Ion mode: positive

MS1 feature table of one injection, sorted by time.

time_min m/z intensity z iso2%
14.52 680.418 3.1e1 - -
14.52 564.526 1.8e1 - -
14.52 681.395 1.7e1 - -
14.52 510.468 1.6e1 - -
14.53 758.454 3.8e1 - -
14.53 186.981 2.9e1 - -
14.53 223.986 2.4e1 - -
14.53 620.568 1.9e1 - -
14.53 1505.564 1.4e1 - -
14.54 143.966 5.3e1 - -
14.54 536.158 4.4e1 - -
14.54 417.216 2.3e1 - -
14.54 1020.373 2.2e1 - -
14.54 145.958 2.4e1 - -
14.54 723.424 2.3e1 - -
14.55 272.091 2.2e1 - -
14.55 539.658 1.8e1 - -
14.56 494.441 1.8e1 - -
14.56 576.491 1.8e1 - -
14.57 507.233 7.4e1 - -
14.58 290.603 5.7e1 - -
14.58 165.989 2.1e1 - -
14.58 566.515 1.9e1 - -
14.58 304.965 1.8e1 - -
14.58 245.881 1.5e1 - -
14.59 143.961 5.3e1 - -
14.59 144.987 1.6e1 - -
14.60 101.076 2.3e1 - -
14.60 989.427 2.1e1 - -
14.60 596.567 1.9e1 - -
14.60 534.475 1.6e1 - -
14.60 927.180 1.5e1 - -
14.60 540.160 6.5e1 - -
14.60 184.984 6.4e1 - -
14.60 496.464 1.5e1 - -
14.61 537.161 3.7e1 - -
14.61 634.581 1.8e1 - -
14.61 592.530 1.8e1 - -
14.62 243.876 3.8e1 - -
14.62 468.240 1.7e1 - -
14.63 433.213 2.4e1 - -
14.63 110.023 2.0e1 - -
14.63 622.575 1.7e1 - -
14.63 494.433 1.6e1 - -
14.64 482.439 1.8e1 - -
14.65 724.317 2.8e1 - -
14.65 388.116 2.4e1 - -
14.65 655.303 6.0e1 - -
14.65 737.328 4.7e1 1 -
14.65 682.318 4.0e1 - -
14.65 182.965 3.7e1 - -
14.65 381.225 1.9e1 - -
14.65 580.170 1.7e1 - -
14.65 873.439 1.6e1 - -
14.65 589.226 1.6e1 - -
14.66 780.209 2.7e1 - -
14.66 337.261 1.8e1 - -
14.66 580.529 1.5e1 - -
14.66 648.596 1.5e1 - -
14.67 449.239 5.7e1 - -
14.67 600.380 5.2e1 - -
14.67 601.372 4.1e1 - -
14.67 270.582 2.5e1 - -
14.67 534.468 1.8e1 - -
14.68 726.429 8.6e1 - -
14.68 599.364 5.9e1 - -
14.68 615.362 5.7e1 - -
14.68 618.387 3.7e1 - -
14.68 633.377 3.3e1 - -
14.68 641.067 3.0e1 - -
14.68 480.425 1.9e1 - -
14.68 538.174 1.7e1 - -
14.68 987.419 1.6e1 - -
14.68 602.387 1.4e1 - -
14.69 530.356 6.2e1 1 -
14.69 633.360 4.2e1 - -
14.69 494.446 2.4e1 - -
14.69 354.320 2.3e1 - -
14.69 646.566 1.7e1 - -
14.69 518.456 1.7e1 - -
14.70 140.998 4.5e1 - -
14.70 547.365 3.5e1 - -
14.70 578.156 2.1e1 - -
14.70 384.159 2.0e1 - -
14.71 727.418 3.8e1 - -
14.71 508.457 2.4e1 - -
14.71 687.084 2.0e1 - -
14.71 486.277 1.5e1 - -
14.71 532.449 1.5e1 - -
14.71 600.373 4.9e1 - -
14.71 497.271 2.4e1 - -
14.71 578.529 2.2e1 - -
14.72 184.987 7.1e1 - -
14.72 580.179 2.3e1 - -
14.72 495.450 1.7e1 - -
14.72 660.596 1.5e1 - -
14.72 560.479 1.5e1 - -
14.73 732.391 6.0e1 - -
14.73 466.415 1.8e1 - -
14.73 969.495 1.5e1 - -
14.75 302.970 4.8e1 - -
14.75 141.990 3.9e1 - -
14.75 506.432 2.3e1 - -
14.76 594.552 3.6e1 - -
14.76 417.211 2.1e1 - -
14.76 100.014 2.0e1 - -
14.76 608.573 1.9e1 - -
14.76 509.252 1.5e1 - -
14.76 448.225 3.9e1 - -
14.76 673.378 3.8e1 - -
14.77 743.375 3.3e1 - -
14.77 510.457 2.6e1 - -
14.77 433.203 1.7e1 - -
14.77 616.537 1.5e1 - -
14.77 158.965 1.5e1 - -
14.78 454.709 3.7e1 - -
14.78 576.515 2.2e1 1 -
14.79 468.249 2.0e1 - -
14.79 634.362 1.4e1 - -
14.80 485.252 5.2e1 - -
14.80 141.985 4.7e1 - -
14.80 354.321 2.7e1 - -
14.80 566.531 2.3e1 - -
14.81 314.263 8.0e1 - -
14.81 454.200 6.9e1 - -
14.81 543.167 4.7e1 - -
14.81 508.238 4.7e1 - -
14.81 851.473 4.2e1 - -
14.81 726.428 4.1e1 - -
14.81 689.433 3.8e1 - -
14.81 733.381 2.8e1 - -
14.81 482.443 2.6e1 - -
14.81 538.490 2.1e1 - -
14.81 528.396 1.6e1 - -
14.81 671.420 1.5e1 - -
14.82 455.197 5.0e1 - -
14.82 592.534 2.6e1 - -
14.82 522.472 2.5e1 - -
14.82 648.598 2.1e1 - -
14.82 241.884 1.9e1 - -
14.82 641.070 1.7e1 - -
14.82 560.490 1.5e1 - -
14.82 467.251 7.6e1 - -
14.82 243.875 6.8e1 - -
14.82 539.166 5.9e1 - -
14.82 548.482 2.7e1 - -
14.83 508.449 2.7e1 - -
14.83 540.497 2.3e1 - -
14.83 486.265 1.6e1 - -
14.83 644.578 1.6e1 - -
14.84 354.156 1.6e1 - -
14.84 113.969 1.5e1 - -
14.85 140.995 5.3e1 - -
14.85 634.574 1.9e1 - -
14.85 337.250 1.6e1 - -
14.86 508.247 5.9e1 - -
14.86 539.160 5.2e1 - -
14.86 618.382 2.8e1 - -
14.86 291.605 2.3e1 - -
14.86 554.531 2.1e1 - -
14.86 618.558 2.1e1 - -
14.87 562.487 3.5e1 - -
14.87 284.901 3.1e1 - -
14.87 580.529 2.6e1 - -
14.87 484.461 2.0e1 - -
14.87 498.462 1.4e1 - -
14.88 449.243 5.3e1 - -
14.88 523.474 1.8e1 - -
14.89 600.366 5.7e1 - -
14.89 245.879 3.5e1 - -
14.89 508.455 3.4e1 - -
14.89 633.375 3.0e1 - -
14.89 101.075 2.9e1 - -
14.89 641.089 2.0e1 - -
14.89 239.228 1.8e1 - -
14.90 617.378 6.3e1 - -
14.90 186.977 5.1e1 - -
14.90 566.520 2.9e1 - -
14.90 564.509 2.4e1 - -
14.90 241.875 2.3e1 - -
14.90 540.521 2.0e1 - -
14.90 315.178 1.8e1 - -
14.91 646.579 2.9e1 - -
14.92 580.543 3.1e1 - -
14.92 552.516 3.0e1 - -
14.93 302.971 5.1e1 - -
14.93 582.189 1.5e1 - -
14.93 447.220 5.7e1 - -
14.93 606.554 3.0e1 - -
14.93 522.468 2.9e1 - -
14.93 492.419 1.8e1 - -
14.93 579.532 1.6e1 - -
14.94 510.473 2.5e1 - -
14.94 494.436 2.5e1 - -
14.94 637.601 1.9e1 - -
14.94 602.522 1.7e1 - -
14.94 466.231 1.7e1 - -
14.95 522.476 3.4e1 - -
14.95 554.539 2.7e1 - -
14.95 512.481 2.4e1 - -
14.95 529.218 2.2e1 - -
14.95 457.239 2.1e1 - -
14.95 650.594 2.0e1 - -
14.95 686.448 1.6e1 - -
14.96 186.981 5.1e1 - -
14.96 496.455 3.4e1 - -
14.96 142.993 3.0e1 - -
14.96 588.496 2.1e1 - -
14.97 767.397 2.8e1 - -
14.97 610.585 2.2e1 - -
14.97 539.509 1.7e1 - -
14.97 380.150 1.5e1 - -
14.98 600.375 4.7e1 - -
14.98 594.561 3.3e1 - -
14.98 592.537 3.1e1 - -
14.98 429.245 2.7e1 - -
14.98 621.570 2.0e1 - -
14.98 791.472 1.9e1 - -
14.98 660.601 1.8e1 - -
14.98 607.549 1.7e1 - -
14.98 577.522 1.4e1 - -
14.98 243.878 7.2e1 1 -
14.98 639.357 6.6e1 - -
14.98 616.371 6.6e1 - -
14.98 615.361 6.3e1 - -
14.98 302.964 3.6e1 - -
14.98 592.552 2.9e1 - -
14.98 540.509 2.3e1 - -
14.98 492.428 2.0e1 - -
14.98 518.438 2.0e1 - -
14.98 490.395 1.4e1 - -
14.99 263.229 8.9e1 - -
14.99 599.373 7.0e1 - -
14.99 617.362 4.3e1 - -
14.99 485.265 3.8e1 - -
14.99 824.480 2.5e1 - -
14.99 419.275 1.7e1 - -
14.99 513.493 1.5e1 - -
15.00 829.439 7.1e1 - -
15.00 830.455 3.9e1 - -
15.00 165.993 3.7e1 - -
15.00 538.494 3.6e1 - -
15.00 520.462 3.6e1 - -
15.00 563.497 1.8e1 - -
15.01 281.242 3.9e1 - -
15.01 566.534 3.3e1 - -
15.01 494.443 3.0e1 - -
15.01 334.147 2.9e1 - -
15.01 642.433 2.8e1 - -
15.01 767.378 2.7e1 - -
15.01 610.573 2.7e1 - -
15.01 632.572 2.5e1 - -
15.01 558.468 1.9e1 - -
15.01 616.541 1.9e1 - -
15.01 690.642 1.6e1 - -
15.01 338.327 1.4e1 - -
15.02 510.463 4.4e1 - -
15.02 447.229 3.5e1 - -
15.02 574.497 2.5e1 - -
15.03 243.881 7.7e1 - -
15.03 566.527 3.6e1 - -
15.03 113.521 1.8e1 - -
15.04 144.987 3.9e1 - -
15.04 548.482 3.5e1 - -
15.04 578.535 2.9e1 - -
15.04 100.963 2.4e1 - -
15.04 535.477 2.2e1 - -
15.04 140.966 1.8e1 - -
15.04 524.472 4.6e1 - -
15.04 608.564 3.3e1 - -
15.04 284.906 3.3e1 - -
15.04 588.510 2.7e1 - -
15.04 603.367 2.3e1 - -
15.04 773.448 1.7e1 - -
15.05 524.484 3.7e1 - -
15.05 622.591 3.6e1 - -
15.05 385.175 3.4e1 2 -
15.05 138.979 3.1e1 - -
15.05 449.235 2.4e1 - -
15.05 146.985 2.3e1 - -
15.06 241.878 2.6e1 - -
15.06 492.412 2.0e1 - -
15.06 110.972 1.6e1 - -
15.06 167.985 1.6e1 - -
15.07 533.387 8.0e1 - -
15.07 730.458 5.1e1 - -
15.07 552.511 4.0e1 - -
15.07 539.164 2.7e1 - -
15.07 672.599 1.9e1 - -
15.08 145.957 5.1e1 - -
15.08 562.490 4.2e1 - -
15.08 737.403 3.7e1 - -
15.08 447.226 3.1e1 - -
15.08 114.021 2.6e1 - -
15.08 244.884 1.9e1 - -
15.08 647.592 1.7e1 - -
15.08 686.611 1.6e1 - -
15.08 103.962 1.4e1 - -
15.09 551.395 4.0e1 - -
15.09 634.588 3.2e1 - -
15.09 506.441 2.9e1 - -
15.09 512.482 2.5e1 - -
15.09 523.486 2.2e1 - -
15.09 575.492 1.8e1 - -
15.09 308.279 7.9e1 - -
15.09 138.984 3.9e1 - -
15.09 546.461 3.0e1 - -
15.09 588.505 2.5e1 - -
15.09 496.218 2.2e1 - -
15.09 573.470 1.5e1 - -
15.10 975.492 7.2e1 - -
15.10 590.524 3.7e1 - -
15.10 508.458 3.5e1 - -
15.10 480.414 2.5e1 - -
15.10 646.572 2.4e1 - -
15.10 496.205 2.0e1 - -
15.10 563.501 2.0e1 - -
15.10 609.566 1.9e1 - -
15.10 734.385 1.7e1 - -
15.11 145.961 5.4e1 - -
15.11 578.527 4.4e1 - -
15.11 559.347 3.8e1 - -
15.11 554.538 3.2e1 - -
15.11 611.433 2.9e1 - -
15.11 465.246 2.7e1 - -
15.11 977.483 1.8e1 - -
15.11 102.512 1.6e1 - -
15.12 186.978 5.9e1 - -
15.12 520.454 4.1e1 - -
15.12 537.480 2.5e1 - -
15.12 518.438 2.4e1 - -
15.12 449.247 2.2e1 - -
15.12 509.450 2.0e1 - -
15.12 507.436 1.7e1 - -
15.12 470.453 1.6e1 - -
15.12 163.984 1.4e1 - -
15.13 522.463 4.2e1 - -
15.13 634.595 3.0e1 - -
15.13 286.904 2.3e1 - -
15.13 650.621 2.2e1 - -
15.13 302.962 1.6e1 - -
15.13 611.587 1.5e1 - -
15.13 928.195 1.5e1 - -
15.14 115.970 6.4e1 - -
15.14 538.500 4.6e1 - -
15.14 165.991 4.4e1 - -
15.14 433.197 1.4e1 - -
15.15 110.023 5.3e1 - -
15.15 566.521 4.8e1 - -
15.15 353.252 3.1e1 - -
15.15 646.582 2.1e1 - -
15.15 580.182 1.7e1 - -
15.15 313.895 2.7e1 - -
15.15 551.487 2.0e1 - -
15.16 243.879 8.8e1 - -
15.16 515.320 5.3e1 - -
15.16 505.216 4.7e1 - -
15.16 524.480 4.4e1 - -
15.16 618.545 3.1e1 - -
15.17 142.992 4.6e1 - -
15.17 117.966 2.9e1 - -
15.18 100.017 6.7e1 - -
15.18 975.493 6.0e1 - -
15.18 144.984 5.1e1 - -
15.18 541.173 3.0e1 - -
15.18 539.499 2.3e1 - -
15.18 337.260 1.8e1 - -
15.18 702.644 1.5e1 - -
15.19 186.975 6.7e1 - -
15.19 223.985 5.6e1 - -
15.19 599.360 4.0e1 - -
15.19 616.377 3.3e1 - -
15.19 137.968 1.9e1 - -
15.19 530.437 1.5e1 - -
15.20 182.965 6.9e1 - -
15.20 522.472 4.8e1 - -
15.20 871.434 4.1e1 - -
15.20 101.014 3.4e1 - -
15.20 113.966 3.1e1 - -
15.20 338.329 1.8e1 - -
15.20 156.995 1.8e1 - -
15.20 113.020 8.5e1 - -
15.20 540.500 3.4e1 - -
15.20 715.129 2.2e1 - -
15.20 531.246 1.9e1 - -
15.20 639.099 1.6e1 - -
15.21 594.545 3.9e1 - -
15.21 100.962 3.0e1 - -
15.21 465.230 2.5e1 - -
15.21 630.552 2.3e1 - -
15.22 520.457 3.8e1 - -
15.22 580.529 3.8e1 - -
15.22 622.578 3.5e1 - -
15.22 516.323 1.9e1 - -
15.22 256.907 1.8e1 - -
15.23 507.243 7.0e1 - -
15.23 549.481 3.2e1 - -
15.23 138.980 3.0e1 - -
15.23 646.593 2.3e1 - -
15.23 124.969 1.5e1 - -
